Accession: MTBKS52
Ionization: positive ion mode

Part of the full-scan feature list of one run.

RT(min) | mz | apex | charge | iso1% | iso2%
0.06 | 114.969 | 1.3e1 | - | - | -
0.09 | 158.004 | 1.5e1 | - | - | -
0.10 | 186.959 | 3.8e1 | - | - | -
0.11 | 112.959 | 2.2e1 | - | - | -
0.12 | 115.963 | 1.1e1 | - | - | -
0.14 | 142.962 | 1.5e1 | - | - | -
0.14 | 163.939 | 1.3e1 | - | - | -
0.17 | 107.951 | 1.3e1 | - | - | -
0.18 | 143.958 | 3.2e1 | - | - | -
0.20 | 186.958 | 4.0e1 | - | - | -
0.21 | 258.881 | 1.5e1 | - | - | -
0.25 | 117.938 | 3.1e1 | - | - | -
0.26 | 154.963 | 1.0e1 | - | - | -
0.28 | 135.946 | 1.8e1 | - | - | -
0.30 | 143.962 | 3.0e1 | - | - | -
0.34 | 128.953 | 5.4e1 | - | - | -
0.35 | 145.936 | 3.9e1 | - | - | -
0.36 | 102.013 | 9.8e0 | - | - | -
0.36 | 263.861 | 1.0e1 | - | - | -
0.37 | 107.952 | 1.6e1 | - | - | -
0.38 | 241.881 | 1.7e1 | - | - | -
0.38 | 262.859 | 1.0e1 | - | - | -
0.43 | 145.928 | 3.3e1 | - | - | -
0.43 | 241.887 | 2.1e1 | - | - | -
0.44 | 303.888 | 1.6e1 | - | - | -
0.45 | 142.962 | 1.7e1 | - | - | -
0.45 | 107.950 | 1.5e1 | - | - | -
0.45 | 163.941 | 1.3e1 | - | - | -
0.46 | 107.956 | 1.0e1 | - | - | -
0.46 | 117.936 | 3.1e1 | - | - | -
0.46 | 135.950 | 1.9e1 | - | - | -
0.46 | 100.932 | 1.0e1 | - | - | -
0.47 | 143.959 | 2.9e1 | - | - | -
0.48 | 143.963 | 3.2e1 | - | - | -
0.49 | 114.971 | 1.9e1 | - | - | -
0.51 | 145.937 | 3.5e1 | - | - | -
0.52 | 241.887 | 1.6e1 | - | - | -
0.53 | 112.957 | 1.4e1 | - | - | -
0.56 | 195.906 | 9.9e0 | - | - | -
0.58 | 118.944 | 1.4e1 | - | - | -
0.58 | 139.962 | 1.2e1 | - | - | -
0.61 | 241.882 | 1.7e1 | - | - | -
0.62 | 113.965 | 6.1e1 | - | - | -
0.62 | 145.935 | 4.2e1 | - | - | -
0.62 | 112.961 | 1.6e1 | - | - | -
0.64 | 118.947 | 1.5e1 | - | - | -
0.65 | 135.947 | 2.0e1 | - | - | -
0.69 | 146.166 | 4.3e1 | - | - | -
0.70 | 870.823 | 4.9e1 | - | - | -
0.70 | 584.888 | 4.4e1 | - | - | -
0.70 | 986.793 | 2.3e1 | - | - | -
0.70 | 897.786 | 2.2e1 | - | - | -
0.70 | 156.018 | 1.8e1 | - | - | -
0.71 | 100.026 | 5.8e1 | - | - | -
0.71 | 443.871 | 5.4e1 | - | - | -
0.71 | 869.832 | 5.0e1 | - | - | -
0.71 | 754.857 | 5.0e1 | - | - | -
0.71 | 900.788 | 4.6e1 | - | - | -
0.71 | 123.044 | 4.4e1 | - | - | -
0.71 | 675.817 | 4.1e1 | - | - | -
0.71 | 727.861 | 4.1e1 | - | - | -
0.71 | 117.946 | 3.3e1 | - | - | -
0.71 | 242.000 | 3.3e1 | - | - | -
0.71 | 899.790 | 3.2e1 | - | - | -
0.71 | 698.849 | 3.0e1 | - | - | -
0.71 | 297.946 | 3.0e1 | - | - | -
0.71 | 115.995 | 2.9e1 | - | - | -
0.71 | 898.798 | 2.5e1 | - | - | -
0.71 | 218.986 | 2.1e1 | - | - | -
0.71 | 540.874 | 1.9e1 | - | - | -
0.72 | 756.842 | 5.6e1 | - | - | -
0.72 | 450.905 | 5.5e1 | - | - | -
0.72 | 110.265 | 4.9e1 | - | - | -
0.72 | 451.908 | 4.3e1 | - | - | -
0.72 | 872.807 | 3.7e1 | - | - | -
0.72 | 105.004 | 3.5e1 | - | - | -
0.72 | 787.798 | 3.3e1 | - | - | -
0.72 | 222.913 | 3.2e1 | - | - | -
0.72 | 110.310 | 2.6e1 | - | - | -
0.72 | 752.862 | 2.5e1 | - | - | -
0.72 | 476.775 | 2.0e1 | - | - | -
0.72 | 818.761 | 1.9e1 | - | - | -
0.72 | 424.883 | 1.3e1 | - | - | -
0.73 | 498.910 | 5.3e1 | - | - | -
0.73 | 263.939 | 3.9e1 | - | - | -
0.73 | 132.999 | 3.7e1 | - | - | -
0.73 | 1013.773 | 2.2e1 | - | - | -
0.73 | 514.820 | 1.7e1 | - | - | -
0.74 | 149.957 | 2.8e1 | - | - | -
0.74 | 637.811 | 1.9e1 | - | - | -
0.84 | 133.060 | 5.7e1 | - | - | -
0.84 | 304.151 | 2.5e1 | - | - | -
0.85 | 120.067 | 4.5e1 | - | - | -
0.85 | 131.054 | 4.9e1 | - | - | -
0.86 | 118.088 | 3.9e1 | - | - | -
0.87 | 262.106 | 1.8e1 | - | - | -
0.89 | 249.040 | 5.8e1 | - | - | -
0.90 | 166.919 | 2.6e1 | - | - | -
0.91 | 204.086 | 3.0e1 | - | - | -
0.92 | 187.107 | 4.8e1 | - | - | -
